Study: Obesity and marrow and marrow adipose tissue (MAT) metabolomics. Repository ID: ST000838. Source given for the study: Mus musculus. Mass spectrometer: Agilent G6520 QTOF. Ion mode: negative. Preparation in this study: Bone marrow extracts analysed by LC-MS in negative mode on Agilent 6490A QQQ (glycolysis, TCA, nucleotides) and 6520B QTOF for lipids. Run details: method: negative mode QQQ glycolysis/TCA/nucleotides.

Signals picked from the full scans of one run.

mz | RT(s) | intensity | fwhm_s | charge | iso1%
458.837 | 359 | 1.1e3 | 55 | - | -
200.061 | 360 | 1.5e3 | 26 | - | -
647.643 | 360 | 1.0e3 | 27 | - | -
881.472 | 361 | 1.5e3 | 13 | - | -
634.710 | 361 | 1.1e3 | 25 | - | -
632.709 | 361 | 1.1e3 | 30 | - | -
885.457 | 362 | 1.2e3 | 11 | - | -
752.627 | 362 | 1.0e3 | 40 | - | -
726.654 | 362 | 1.0e3 | 16 | - | -
193.006 | 363 | 1.5e3 | 24 | - | -
1032.257 | 364 | 1.0e3 | 9 | - | -
849.493 | 365 | 1.1e3 | 6 | - | -
820.503 | 365 | 1.0e3 | 10 | 1 | 76
1115.288 | 366 | 1.2e3 | 8 | - | -
846.558 | 367 | 1.2e3 | 20 | - | -
400.879 | 367 | 1.2e3 | 66 | - | -
238.888 | 367 | 1.0e3 | 20 | - | -
690.673 | 367 | 1.0e3 | 27 | - | -
606.602 | 368 | 1.9e3 | 57 | - | -
145.170 | 368 | 1.3e3 | 8 | - | -
884.384 | 368 | 1.3e3 | 12 | - | -
530.680 | 368 | 1.1e3 | 39 | - | -
823.499 | 369 | 1.3e3 | 8 | - | -
1117.262 | 369 | 1.2e3 | 10 | - | -
819.513 | 369 | 1.1e3 | 12 | - | -
168.978 | 369 | 1.1e3 | 15 | - | -
1055.327 | 369 | 1.1e3 | 10 | - | -
542.632 | 370 | 2.5e3 | 61 | - | -
380.900 | 370 | 1.4e3 | 17 | - | -
598.604 | 370 | 1.3e3 | 17 | - | -
1140.338 | 370 | 1.2e3 | 15 | - | -
494.682 | 370 | 1.2e3 | 40 | - | -
1001.300 | 370 | 1.2e3 | 5 | - | -
176.015 | 371 | 2.9e3 | 30 | - | -
735.475 | 371 | 2.4e3 | 8 | - | -
490.686 | 371 | 2.2e3 | 57 | - | -
883.462 | 371 | 1.7e3 | 12 | - | -
134.907 | 371 | 1.6e3 | 5 | - | -
877.496 | 371 | 1.5e3 | 29 | - | -
784.480 | 371 | 1.2e3 | 18 | - | -
227.067 | 371 | 1.1e3 | 12 | - | -
967.349 | 371 | 1.1e3 | 12 | - | -
825.504 | 371 | 1.1e3 | 17 | - | -
703.602 | 371 | 1.1e3 | 20 | - | -
1174.199 | 371 | 1.0e3 | 10 | - | -
198.895 | 372 | 2.3e3 | 55 | - | -
610.597 | 372 | 1.7e3 | 53 | - | -
193.010 | 372 | 1.7e3 | 31 | - | -
488.683 | 372 | 1.5e3 | 53 | - | -
574.754 | 372 | 1.0e3 | 48 | - | -
486.668 | 373 | 1.9e3 | 62 | - | -
692.670 | 373 | 1.3e3 | 56 | - | -
885.462 | 373 | 1.3e3 | 8 | - | -
1027.292 | 373 | 1.3e3 | 7 | - | -
576.753 | 373 | 1.1e3 | 24 | - | -
617.560 | 373 | 1.1e3 | 9 | - | -
550.643 | 374 | 2.3e3 | 51 | - | -
1115.256 | 374 | 1.5e3 | 7 | - | -
588.636 | 374 | 1.4e3 | 22 | - | -
666.557 | 374 | 1.4e3 | 36 | - | -
772.480 | 374 | 1.1e3 | 29 | - | -
111.008 | 374 | 1.0e3 | 51 | - | -
766.462 | 375 | 2.4e3 | 14 | - | -
492.684 | 375 | 2.2e3 | 56 | - | -
129.051 | 375 | 2.2e3 | 15 | - | -
546.637 | 375 | 1.5e3 | 57 | - | -
552.640 | 375 | 1.4e3 | 50 | - | -
780.469 | 375 | 1.4e3 | 60 | - | -
318.807 | 375 | 1.3e3 | 58 | - | -
916.347 | 375 | 1.3e3 | 14 | - | -
612.593 | 375 | 1.1e3 | 45 | - | -
548.644 | 376 | 2.1e3 | 59 | - | -
181.010 | 376 | 1.5e3 | 42 | - | -
226.927 | 376 | 1.2e3 | 49 | - | -
532.678 | 376 | 1.2e3 | 39 | - | -
340.924 | 376 | 1.1e3 | 45 | - | -
879.461 | 377 | 2.0e3 | 24 | - | -
774.470 | 377 | 1.7e3 | 56 | - | -
1055.315 | 377 | 1.6e3 | 10 | - | -
849.475 | 377 | 1.5e3 | 13 | - | -
376.767 | 377 | 1.3e3 | 21 | - | -
708.514 | 377 | 1.3e3 | 8 | - | -
430.725 | 377 | 1.3e3 | 57 | - | -
660.550 | 377 | 1.2e3 | 55 | - | -
868.547 | 377 | 1.1e3 | 45 | - | -
424.715 | 378 | 2.2e3 | 69 | - | -
201.055 | 378 | 2.0e3 | 7 | - | -
782.475 | 378 | 1.4e3 | 52 | - | -
222.939 | 378 | 1.4e3 | 47 | - | -
246.983 | 378 | 1.2e3 | 28 | - | -
168.973 | 378 | 1.2e3 | 8 | - | -
115.032 | 378 | 1.1e3 | 17 | - | -
1110.303 | 378 | 1.1e3 | 16 | - | -
171.029 | 379 | 3.2e3 | 66 | - | -
316.810 | 379 | 2.2e3 | 54 | - | -
820.487 | 379 | 2.1e3 | 20 | - | -
610.732 | 379 | 2.0e3 | 66 | - | -
314.813 | 379 | 1.8e3 | 54 | - | -
1117.230 | 379 | 1.8e3 | 9 | - | -
1143.215 | 379 | 1.6e3 | 4 | - | -
